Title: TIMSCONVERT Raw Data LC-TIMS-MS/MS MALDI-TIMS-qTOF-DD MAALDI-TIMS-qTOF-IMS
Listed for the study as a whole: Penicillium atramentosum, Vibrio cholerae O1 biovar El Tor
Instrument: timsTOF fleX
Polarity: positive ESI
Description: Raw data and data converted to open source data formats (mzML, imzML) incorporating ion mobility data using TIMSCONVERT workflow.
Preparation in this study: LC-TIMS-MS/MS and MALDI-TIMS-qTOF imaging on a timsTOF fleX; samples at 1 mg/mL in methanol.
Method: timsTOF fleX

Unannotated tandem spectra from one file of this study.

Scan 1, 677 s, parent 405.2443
405.249 999
405.246 950
390.230 198
390.220 197
391.226 158
390.226 140
405.240 140
119.087 119
103.057 101
119.088 94
390.223 82
103.055 80
391.229 65
119.085 55

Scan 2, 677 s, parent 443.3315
443.337 999
361.170 904
443.330 632
361.179 435
113.099 401
136.924 363
154.935 340
316.182 322
361.188 242
361.173 235
112.993 216
154.933 208
407.275 204
379.192 193

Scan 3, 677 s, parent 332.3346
332.336 999
332.330 325
332.333 313
332.339 284
104.064 103
119.087 84
241.273 67
240.275 58

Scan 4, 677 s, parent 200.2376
200.241 999
200.238 583
116.146 71
116.144 45
116.142 9
117.153 8
114.130 6

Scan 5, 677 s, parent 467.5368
466.535 999
466.538 272
467.539 247

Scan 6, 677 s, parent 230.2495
230.251 999
230.248 498
230.246 270
230.253 268
230.129 52

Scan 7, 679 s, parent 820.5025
105.072 999
820.499 426
820.504 371
478.305 298
133.096 272
133.085 256
508.129 240
106.072 237
105.074 211
226.904 195
699.432 195
133.087 176
519.361 170
612.405 170

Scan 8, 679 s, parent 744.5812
744.584 999
744.580 505
133.087 269
744.589 266
133.091 147
97.102 135
111.121 126
727.564 84
528.353 80
134.092 79
131.069 78
199.180 76
98.106 74
313.314 71

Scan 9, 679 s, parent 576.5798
576.587 999
270.319 552
576.579 507
271.318 190
109.101 187
100.077 150
305.247 120
574.574 85
270.262 62
271.143 27

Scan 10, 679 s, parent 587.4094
587.418 999
283.227 359
499.023 322
587.414 322
217.123 266
585.474 266
441.323 263
517.217 259
567.452 259
580.399 255
233.104 233
568.450 226
587.402 226
95.084 222

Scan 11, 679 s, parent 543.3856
543.387 999
543.384 419
543.391 355
543.380 273
327.208 142
177.113 92
141.058 81
170.119 69
340.299 69
95.087 68
383.312 67
171.105 60
425.330 60
285.174 56

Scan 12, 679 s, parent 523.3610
523.363 999
127.078 515
195.124 372
153.005 359
415.271 333
139.078 303
130.154 272
307.202 264
355.248 264
523.356 251
95.085 246
437.338 246
200.234 238
103.039 234

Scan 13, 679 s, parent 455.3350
455.332 999
455.339 683
455.336 365
351.150 130
121.102 111
151.150 95
413.273 94
101.082 89
175.112 85
373.197 81
428.340 79
211.137 72
361.353 66
295.177 62

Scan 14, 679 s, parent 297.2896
297.293 999
102.127 511
238.273 505
257.244 455
125.094 439
187.228 422
119.076 416
139.076 383
256.271 377
297.290 372
186.224 339
255.291 305
297.287 305
256.264 205

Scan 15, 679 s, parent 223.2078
223.208 999
223.210 517
123.121 274
121.106 248
122.106 214
125.098 180
97.065 168
223.205 160
153.130 117
111.083 40

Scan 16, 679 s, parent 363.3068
149.026 999
149.024 797
253.232 300
300.161 145

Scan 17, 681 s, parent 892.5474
105.070 999
105.069 890
892.544 643
133.091 579
892.539 502
133.087 479
219.177 452
219.105 379
734.931 379
121.066 365
150.099 347
133.089 315
261.172 306
253.164 297

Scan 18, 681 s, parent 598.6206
598.628 999
598.624 664
598.620 628
506.566 120

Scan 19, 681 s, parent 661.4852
661.490 999
661.486 777
661.482 290
661.495 211
387.201 114
97.102 113
483.371 113
125.096 102
625.433 98
369.197 81
171.103 77
125.100 76
643.448 75
315.186 69

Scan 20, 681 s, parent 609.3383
609.339 999
609.346 244
609.335 144
292.192 103
331.204 91
133.089 85
105.035 82
204.142 75
265.171 61

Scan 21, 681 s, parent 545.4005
545.404 999
545.401 757
407.358 414
121.068 297
545.408 297
483.083 276
529.381 272
523.045 268
299.225 251
429.122 247
425.050 242
403.238 205
510.390 192
510.394 192

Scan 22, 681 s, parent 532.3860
515.357 999
532.382 644
515.368 350
470.149 320
121.068 265
391.260 255
516.369 255
345.211 185
479.173 150
497.249 140
97.101 60

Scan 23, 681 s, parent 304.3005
304.303 999
304.301 602
304.298 187
212.242 181
107.072 46
212.261 42
212.236 33
212.238 28

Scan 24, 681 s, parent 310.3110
310.315 999
310.312 913
310.309 444
100.077 260
156.145 91
100.076 90
97.102 88
171.163 87
114.092 86
151.150 54
102.095 53
95.087 48
142.126 35
266.284 30

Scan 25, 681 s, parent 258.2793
107.087 999

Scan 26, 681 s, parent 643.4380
455.336 999
625.433 894
625.437 855
227.132 766
469.358 716
369.194 699
177.110 688
369.218 633
125.061 627
387.207 627
111.081 611
369.197 594
456.344 577
126.065 555

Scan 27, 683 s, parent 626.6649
626.671 999

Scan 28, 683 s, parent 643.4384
369.194 999
455.339 745
483.368 554
241.146 479
125.063 467
199.100 454
625.433 435
470.358 420
483.371 407
125.059 398
455.342 398
97.102 391
625.429 370
387.204 366

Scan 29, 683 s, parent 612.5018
612.506 999
612.502 399
595.477 173
612.510 146
595.488 138
612.498 127
595.484 124
595.481 112
177.117 79
596.484 76
221.140 68
313.312 64
155.183 60
371.225 59

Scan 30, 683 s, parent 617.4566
617.460 999
617.464 838
617.452 238
612.510 183
123.117 134
596.487 117
470.358 112
134.092 108
612.534 97
111.048 88
185.083 81
125.135 79
177.115 77
229.142 69

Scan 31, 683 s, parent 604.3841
177.129 999
207.103 891
163.078 854
604.387 664
177.132 597
604.391 581
121.068 435
263.170 426
531.299 426
604.379 407
219.142 374
207.105 307
263.165 275
263.173 227

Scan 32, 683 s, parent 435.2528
435.255 999
435.259 959
318.183 623
323.150 274
119.085 250
119.088 244
119.090 237
319.182 234
120.091 207
119.087 203
196.114 196
399.284 183
420.323 183
200.113 166

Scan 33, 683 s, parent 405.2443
405.249 999
405.246 500
390.223 345
405.243 276
196.114 237
390.220 201
119.088 194
390.226 187
391.226 166
119.087 138
196.116 135
391.229 115
181.097 53
103.057 51

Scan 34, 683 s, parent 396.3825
396.385 999
396.388 442
396.381 129
158.158 119
158.156 103
158.154 42
123.121 41
159.159 24
97.102 24
123.117 23
102.095 23
102.092 20
159.161 19
137.135 18

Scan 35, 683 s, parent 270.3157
270.319 999
270.317 281
186.228 17
186.224 14
100.114 7

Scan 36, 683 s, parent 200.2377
200.238 999
116.146 86
114.130 21
117.147 17
117.154 15

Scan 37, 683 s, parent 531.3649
531.372 999
118.121 757
515.357 726
133.089 687
371.158 624
109.103 601
165.165 539
177.115 523
345.211 507
121.068 492
508.279 453
144.034 445
386.061 421
373.188 414

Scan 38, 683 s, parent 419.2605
419.264 999
419.261 595
404.238 298
404.235 245
119.088 231
419.257 149
210.130 139
119.085 129
196.116 116
404.245 116
405.246 106
404.241 96
108.080 83
196.114 74

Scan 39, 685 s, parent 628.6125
628.614 999
628.618 412
115.087 31
626.591 19

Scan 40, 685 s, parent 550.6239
550.628 999
550.631 752
550.635 375
550.639 258
550.624 181
550.743 89
550.661 30
550.164 27

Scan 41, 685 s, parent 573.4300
573.434 999
573.438 657
573.430 162
95.087 54
111.048 53
356.286 37
246.146 27
558.274 18

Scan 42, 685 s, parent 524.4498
507.428 999
508.432 398
524.452 320
283.179 176
133.091 154
97.101 57
169.036 57
221.140 57
117.093 54
127.151 54
284.187 54
267.210 53
465.409 52
270.283 50

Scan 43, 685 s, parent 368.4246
368.429 999
368.426 419
368.423 266
198.193 38

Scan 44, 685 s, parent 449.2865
449.289 999
449.293 881
417.179 385
417.186 249
417.189 220
449.286 208
414.260 163
215.144 155
185.933 139
305.252 133
321.241 133
348.109 133
172.944 120
107.049 118

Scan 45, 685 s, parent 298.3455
298.348 999
298.345 258
298.343 129
186.224 78
187.230 60
254.292 49
184.204 39
257.271 27
181.161 26
111.116 10

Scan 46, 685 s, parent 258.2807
258.284 999
240.273 184
159.159 122
241.276 52
249.946 25

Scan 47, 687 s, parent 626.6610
626.663 999
296.334 133

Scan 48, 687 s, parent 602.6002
602.597 999
602.609 453
599.610 52
600.578 16

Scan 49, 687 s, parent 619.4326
133.087 999
619.436 795
617.467 789
455.336 605
188.059 585
540.444 585
541.330 585
168.039 519
153.078 513
263.165 506
147.121 480
145.050 473
125.098 467
413.293 460

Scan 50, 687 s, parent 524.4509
507.428 999
507.431 604
524.455 484
507.435 418
177.113 349
133.089 321
508.435 275
509.430 260
507.424 228
419.383 225
508.439 213
288.187 201
508.425 197
508.446 186

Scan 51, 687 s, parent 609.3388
609.342 999
609.331 183
609.339 159
305.962 110
177.115 82
277.230 50

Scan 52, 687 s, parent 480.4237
463.403 999
463.400 930
463.396 425
463.420 319
463.407 271
463.393 255
464.411 218
133.087 210
463.417 205
464.404 202
133.091 200
464.407 199
97.101 191
357.342 189

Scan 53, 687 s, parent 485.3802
485.385 999
485.382 606
406.150 42
115.073 33
156.147 30
322.219 17

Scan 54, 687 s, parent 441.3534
441.359 999
441.356 721
441.353 338
361.332 20
97.105 19
345.352 17
213.116 15
401.254 15
390.682 15
184.170 15
424.366 14
149.026 14
129.056 13
298.242 13

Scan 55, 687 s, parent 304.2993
304.303 999
304.301 523
304.298 143
148.079 49
212.240 43
212.236 37
213.247 36

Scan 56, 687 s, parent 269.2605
186.226 999
100.114 259
102.128 205
114.130 173
269.260 122
95.087 65
184.206 57
187.920 41
212.906 25

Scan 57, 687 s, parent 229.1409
229.144 999
229.142 799
229.140 234
109.103 104
97.995 100
107.046 98
175.150 71
108.082 49
104.052 42

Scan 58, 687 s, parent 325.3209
284.294 999
284.297 864
133.065 586
284.291 570
279.275 461
97.102 456
135.083 429
135.082 424
307.304 418
195.175 407
284.299 402
167.182 369
279.273 358
107.089 337

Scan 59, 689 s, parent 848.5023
105.070 999
105.074 730
131.091 466
848.514 426
121.066 399
131.069 390
148.084 376
147.080 358
848.505 336
163.080 300
131.089 291
799.532 282
680.438 264
679.437 260

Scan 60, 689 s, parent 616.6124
616.620 999
281.249 241
371.164 158
614.596 121

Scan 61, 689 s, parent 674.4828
401.219 999
383.210 885
171.103 541
125.098 510
483.375 471
401.226 457
639.445 442
639.453 399
657.461 356
111.083 354
383.203 307
213.116 298
674.491 288
674.482 242

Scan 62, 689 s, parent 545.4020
545.404 999
545.401 506
545.397 414
121.062 362
529.381 322
304.320 282
146.116 260
373.148 248
449.380 208
171.116 202
504.307 199
267.159 184
109.103 181
359.125 181

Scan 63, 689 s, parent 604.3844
604.383 999
177.132 896
263.170 649
263.165 612
207.105 272
121.064 225
162.101 204
163.076 204
532.305 204
497.101 179
475.224 175
248.168 169
531.303 163
107.085 161

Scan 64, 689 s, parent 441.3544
441.356 999
441.359 990
441.353 465
95.085 212
385.180 123
423.357 51
385.183 35

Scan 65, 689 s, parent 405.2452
405.249 999
390.223 428
405.246 211
405.243 209
390.230 117
196.119 115
103.055 101
119.088 98
119.087 65
95.074 52
391.223 49
180.086 39
120.091 39
197.127 35

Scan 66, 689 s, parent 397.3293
397.329 999
397.332 720
315.166 129
172.994 77
98.966 75
100.972 70
113.073 69
333.177 64
160.988 62
119.957 57
315.146 57
158.977 54
315.169 51
315.163 47

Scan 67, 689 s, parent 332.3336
332.333 999
240.270 241
107.072 141
257.246 130
267.280 107
313.278 65

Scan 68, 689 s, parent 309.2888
309.291 999
309.288 430
95.085 416
197.213 362
109.103 357
192.160 339
97.104 262
217.198 145
199.051 45

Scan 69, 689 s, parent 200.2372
200.241 999
200.238 438
200.236 148
116.144 83
116.147 34
116.146 28
116.142 14

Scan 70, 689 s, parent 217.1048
217.107 999
217.105 465
217.102 440
151.940 185
135.928 181
135.930 181
112.910 105
133.934 85
135.931 73

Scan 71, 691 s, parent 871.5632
871.570 999
871.574 844
101.061 448
871.565 443
95.084 397
256.238 345
125.098 319
696.309 293
527.278 288
869.546 257
231.165 252
246.178 237
437.345 232
755.486 185

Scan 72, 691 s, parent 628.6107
628.614 999
152.146 152

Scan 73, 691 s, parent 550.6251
550.631 999
550.635 519
550.628 309
550.624 307
550.639 242
550.620 219
550.746 38

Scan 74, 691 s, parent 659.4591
401.219 999
213.114 786
656.529 745
383.210 686
111.083 679
97.102 537
401.222 537
483.364 511
469.348 507
469.358 500
137.059 488
639.449 488
171.105 481
227.135 455

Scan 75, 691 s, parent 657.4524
401.216 999
227.130 860
401.222 620
111.081 534
213.116 487
483.375 426
384.209 421
227.132 412
639.449 396
483.368 393
639.453 382
213.114 368
97.104 354
469.351 346

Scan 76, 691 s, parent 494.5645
494.567 999
494.571 386
494.564 340
494.560 201
493.545 40
494.595 29
494.423 16

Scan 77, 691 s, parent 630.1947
371.103 999
372.102 371
373.100 240
223.066 215
355.070 200
373.106 181
446.123 150
445.119 136
297.086 100
374.108 94
355.076 76
225.044 73
224.070 70
447.128 58

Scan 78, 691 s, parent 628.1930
371.103 999
372.105 367
445.122 281
223.066 254
297.086 203
373.100 170
355.076 124
446.126 86
372.096 60
241.079 59
225.063 58
429.093 58
281.050 53
357.070 50

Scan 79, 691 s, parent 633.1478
633.151 999
633.147 706
633.155 259
633.143 225
626.856 180
102.065 171
101.058 166
633.139 160
437.275 149
592.988 140
568.827 122
516.782 90
516.140 63

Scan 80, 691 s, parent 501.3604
102.130 999
423.172 931
423.178 850
424.180 802
161.012 775
390.170 666
195.108 653
98.977 612
443.127 585
461.239 578
187.027 571
239.240 558
150.056 544
102.125 537

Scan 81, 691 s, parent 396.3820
396.385 999
158.154 173
298.310 82
285.011 74
95.085 58
159.161 55

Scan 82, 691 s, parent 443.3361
443.334 999
120.082 378
165.096 292
399.256 273
443.340 273
379.186 270
361.173 247
379.183 247
383.179 243
271.156 221
315.186 221
300.169 217
136.926 210
428.297 206

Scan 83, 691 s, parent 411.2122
411.213 999
411.210 748
411.217 678
371.164 230
101.025 115
110.059 102
365.354 102
371.161 91
329.143 82
142.943 77
206.120 77
107.089 76
111.046 67
409.347 67

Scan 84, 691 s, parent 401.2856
401.289 999
401.286 546
199.075 120
300.169 91
399.253 87
243.093 69
299.165 67
156.115 65
384.240 56
299.162 46
373.307 38
300.046 28

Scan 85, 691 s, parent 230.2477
230.251 999
230.248 425
230.246 236
212.238 179

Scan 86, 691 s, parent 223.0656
207.035 999
207.033 753
208.037 428
207.030 389
192.000 295
120.996 285
160.956 272
133.018 269
132.010 266
207.037 256
120.047 253
208.034 250
118.999 234
208.039 221

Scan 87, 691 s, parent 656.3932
121.068 999
149.098 861
429.070 703
332.194 662
503.558 642
639.597 627
489.995 612
124.084 571
497.305 560
344.196 535
395.759 535
105.070 520
294.192 510
102.069 489

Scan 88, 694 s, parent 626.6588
626.667 999
626.655 479
534.604 91

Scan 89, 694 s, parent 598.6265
598.628 999
598.620 452
321.292 222

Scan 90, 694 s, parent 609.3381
609.346 999
609.342 198
177.127 90
460.248 26

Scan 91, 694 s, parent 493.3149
493.317 999
493.313 862
493.320 270
493.310 220
406.010 137
131.087 126
371.173 126
478.098 81
214.153 52
389.306 28
